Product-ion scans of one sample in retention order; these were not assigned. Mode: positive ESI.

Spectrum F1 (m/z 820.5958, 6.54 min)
mz_array = np.array([109.0985,133.0849,177.1104,221.1383,257.2443,265.1592,267.1748,301.2618,309.1951,341.7228,353.2168,427.1580,461.7170,803.5754,804.5626,817.5898,818.5923,820.6000])
intensity_array = np.array([2,3,5,4,4,2,2,4,3,2,2,2,2,13,2,3,3,100])

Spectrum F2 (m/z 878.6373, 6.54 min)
mz_array = np.array([117.0892,133.0880,209.0604,219.0865,399.2502,478.2758,519.3289,573.3380,705.8818,723.4391,821.4035,859.7612,861.6166,862.6150,863.6130,874.4594,876.8029,878.6398])
intensity_array = np.array([3,3,4,3,4,4,3,3,4,3,4,3,5,4,3,4,3,100])

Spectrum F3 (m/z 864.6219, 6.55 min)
mz_array = np.array([109.0300,109.1027,163.0683,169.1278,218.8424,229.1316,261.2243,328.2023,354.2727,356.2776,397.2529,463.3076,469.1414,847.5945,861.4818,861.6353,862.6231,864.6246])
intensity_array = np.array([5,7,5,5,5,6,9,6,5,5,5,8,6,7,7,7,5,100])

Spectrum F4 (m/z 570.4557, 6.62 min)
mz_array = np.array([113.1301,133.0857,171.0986,177.1115,221.1370,252.1689,265.1655,271.2602,283.1731,309.1855,315.2886,327.2000,371.2277,372.2271,553.4305,554.4330,555.4376,570.4559])
intensity_array = np.array([2,11,2,7,8,2,5,5,4,3,6,4,15,5,57,19,8,100])

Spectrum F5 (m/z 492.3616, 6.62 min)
mz_array = np.array([133.0854,177.1090,342.7711,384.2362,392.7455,393.2576,393.7547,395.2241,395.7290,396.2303,473.3235,483.8495,484.3502,484.8504,485.3552,486.3263,486.8282,492.3615])
intensity_array = np.array([11,7,5,6,11,6,6,10,8,10,5,98,51,12,8,31,16,100])

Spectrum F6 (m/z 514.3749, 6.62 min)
mz_array = np.array([133.0863,327.1957,414.7596,495.3870,496.3881,505.8640,506.3641,506.8716,508.3431,508.8411,512.4147,514.3776])
intensity_array = np.array([8,4,6,19,8,17,18,5,10,7,100,58])

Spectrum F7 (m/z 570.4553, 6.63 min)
mz_array = np.array([133.0852,177.1113,221.1391,227.2324,265.1641,271.2618,309.1893,315.2870,327.1998,371.2271,372.2318,553.4300,554.4335,555.4396,570.4563])
intensity_array = np.array([15,12,6,3,3,4,3,3,3,15,5,62,22,4,100])

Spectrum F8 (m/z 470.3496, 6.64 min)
mz_array = np.array([133.0845,283.1758,362.2231,370.7321,371.2351,373.2129,451.3612,452.3647,461.8370,462.3376,462.8366,464.3145,464.8146,468.3887,470.3488])
intensity_array = np.array([10,5,6,8,5,5,60,22,28,20,5,14,7,100,22])

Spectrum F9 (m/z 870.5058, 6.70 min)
mz_array = np.array([101.0402,147.0461,191.0698,221.0833,222.0843,239.0946,240.0980,241.1006,347.1319,491.2941,673.3785,674.3719,827.6548,837.4930,853.4814,854.4751,855.4794,870.5079])
intensity_array = np.array([4,8,7,17,3,12,3,4,3,3,8,8,3,4,5,3,3,100])

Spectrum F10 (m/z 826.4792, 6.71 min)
mz_array = np.array([103.0216,147.0471,189.0888,191.0757,207.0816,221.0831,229.1436,235.1012,239.0952,240.0945,279.1263,313.2790,323.1518,467.3721,629.3535,630.3541,823.4504,826.4830])
intensity_array = np.array([7,13,4,7,3,16,4,4,16,4,6,4,4,3,18,5,3,100])

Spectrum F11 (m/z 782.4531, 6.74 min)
mz_array = np.array([103.0201,147.0474,149.0445,191.0733,221.0853,222.0865,235.1026,239.0969,240.0937,241.0960,279.1235,323.1509,355.2768,453.2803,585.3282,586.3368,766.4210,782.4575])
intensity_array = np.array([4,11,6,6,5,3,4,13,5,3,4,6,4,3,16,4,3,100])

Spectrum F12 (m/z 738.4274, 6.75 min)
mz_array = np.array([103.0207,145.0677,147.0465,161.0986,191.0713,221.0849,233.1228,235.0971,239.0939,279.1246,323.1502,499.2534,500.2581,541.3022,542.3064,543.3079,721.4035,738.4311])
intensity_array = np.array([6,3,18,3,4,10,2,6,8,7,3,4,2,20,11,4,3,100])

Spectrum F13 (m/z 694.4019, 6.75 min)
mz_array = np.array([103.0211,145.0673,147.0473,149.0439,191.0732,221.0824,222.0879,235.0979,239.0931,240.0956,279.1220,323.1516,355.2823,455.2296,497.2757,498.2801,677.3737,694.4030])
intensity_array = np.array([7,5,16,3,9,9,3,9,11,3,5,4,3,4,38,14,3,100])

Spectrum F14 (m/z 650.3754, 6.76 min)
mz_array = np.array([103.0198,145.0664,147.0467,191.0723,192.0728,221.0829,235.0992,239.0942,279.1241,337.1026,411.2042,412.2084,453.2508,454.2534,455.2523,615.3408,616.3395,650.3774])
intensity_array = np.array([9,4,38,16,3,7,11,8,6,6,9,4,77,22,6,4,3,100])

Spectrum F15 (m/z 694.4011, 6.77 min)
mz_array = np.array([103.0202,145.0651,147.0467,161.0977,191.0726,221.0837,222.0814,235.0985,239.0947,279.1239,323.1519,355.2797,455.2330,497.2767,498.2773,499.2786,677.3720,694.4025])
intensity_array = np.array([13,5,27,4,12,8,5,7,8,4,6,14,4,48,19,7,4,100])

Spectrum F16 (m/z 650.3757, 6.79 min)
mz_array = np.array([103.0206,145.0673,147.0477,184.0710,189.0949,191.0738,221.0847,235.0998,239.0950,279.1257,337.1038,365.1398,411.2040,453.2513,454.2536,455.2466,615.3398,650.3782])
intensity_array = np.array([13,7,32,7,5,10,8,11,7,6,13,6,8,71,23,5,6,100])

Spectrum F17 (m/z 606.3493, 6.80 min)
mz_array = np.array([103.0198,119.0167,145.0683,147.0467,148.0491,161.0973,191.0716,221.0847,235.0983,239.0947,279.1292,321.1707,367.1759,409.2241,410.2279,411.2244,571.3133,606.3528])
intensity_array = np.array([10,5,7,23,6,9,25,7,11,14,7,6,14,100,21,11,6,66])

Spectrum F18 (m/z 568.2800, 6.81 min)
mz_array = np.array([133.0858,177.1114,183.2118,221.1379,265.1642,315.2861,327.1968,368.1970,371.2274,372.2287,465.3696,509.3979,553.4297,554.4302,555.4399,565.3278,566.3384,568.2822])
intensity_array = np.array([12,9,6,9,6,5,5,7,52,6,4,5,84,18,4,6,5,100])

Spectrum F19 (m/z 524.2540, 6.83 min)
mz_array = np.array([133.0843,141.1637,177.1121,183.2125,195.1233,221.1363,239.1486,265.1642,283.1738,284.1746,315.2871,327.2005,328.2042,509.4025,510.4090,511.4141,521.2092,524.2542])
intensity_array = np.array([33,5,15,7,5,21,4,5,8,4,13,86,12,100,29,5,9,65])

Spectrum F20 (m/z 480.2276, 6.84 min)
mz_array = np.array([127.1459,133.0858,141.1126,177.1112,183.2106,221.1356,239.1489,283.1745,284.1795,315.2888,399.3128,465.3775,466.3799,467.3754,480.2288])
intensity_array = np.array([4,17,5,19,14,5,4,98,8,4,7,100,20,4,41])

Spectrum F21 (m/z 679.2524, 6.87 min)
mz_array = np.array([184.0716,337.1038,338.1068,365.1334,366.1381,663.4323,676.4498,677.3969,677.4698])
intensity_array = np.array([5,45,12,100,25,6,8,5,6])

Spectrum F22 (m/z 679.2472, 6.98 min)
mz_array = np.array([147.1213,337.1041,338.1069,365.1346,366.1371,367.1416,677.3971])
intensity_array = np.array([5,69,16,100,36,12,6])

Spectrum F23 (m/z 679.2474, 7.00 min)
mz_array = np.array([227.1256,337.1039,338.1069,365.1342,366.1390,669.4357,676.4813,677.3860])
intensity_array = np.array([5,49,10,100,32,4,6,4])

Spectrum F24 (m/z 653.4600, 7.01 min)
mz_array = np.array([133.0845,311.2492,325.2053,337.1045,338.1071,339.1103,365.1314,483.3623,644.9614,653.4625])
intensity_array = np.array([8,4,4,100,28,5,11,8,5,63])

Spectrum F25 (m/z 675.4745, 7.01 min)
mz_array = np.array([163.0756,184.0738,243.0951,335.1784,337.1032,343.1592,360.1799,365.1349,366.1401,655.3875,673.4205,675.4742])
intensity_array = np.array([5,4,7,6,53,5,7,100,16,4,5,25])

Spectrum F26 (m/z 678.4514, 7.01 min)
mz_array = np.array([337.1041,338.1075,365.1349,366.1383,367.1424,675.4758,675.9785,676.4798])
intensity_array = np.array([47,11,100,23,5,12,8,5])

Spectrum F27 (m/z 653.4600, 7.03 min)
mz_array = np.array([125.0968,133.0845,171.1019,227.1265,245.1486,311.2540,313.2668,333.1945,337.1047,338.1064,365.1360,366.1411,367.1392,483.3656,484.3746,570.4601,575.4154,653.4632])
intensity_array = np.array([6,7,5,4,5,4,4,4,100,27,31,6,5,23,8,7,18,33])

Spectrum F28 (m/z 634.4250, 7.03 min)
mz_array = np.array([133.0847,227.1278,261.1150,293.2070,317.1697,337.1021,338.1094,377.2137,509.2020,553.4286,622.9349,623.9338,631.2383,631.4470,631.9501,632.2397,632.4495,634.4297])
intensity_array = np.array([20,10,8,10,11,27,13,8,14,11,15,10,32,100,94,19,59,90])

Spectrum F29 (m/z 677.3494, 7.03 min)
mz_array = np.array([125.0946,163.0720,239.0833,337.1021,338.1077,365.1348,366.1377,557.4016,558.4077,631.4034,673.4235,675.4377,677.3504])
intensity_array = np.array([5,7,4,56,6,100,27,15,6,4,4,4,47])

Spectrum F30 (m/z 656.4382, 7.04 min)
mz_array = np.array([133.0851,227.1208,313.2713,337.1027,338.1074,339.1101,365.1330,366.1361,469.3227,483.3675,484.3701,575.4094,576.4178,577.4103,653.3038,653.4575,653.9663,654.4768])
intensity_array = np.array([13,10,14,13,11,19,100,27,10,39,19,92,27,22,11,16,15,14])

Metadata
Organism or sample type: Homo sapiens
Acquired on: maXis
Material: skin swab
Data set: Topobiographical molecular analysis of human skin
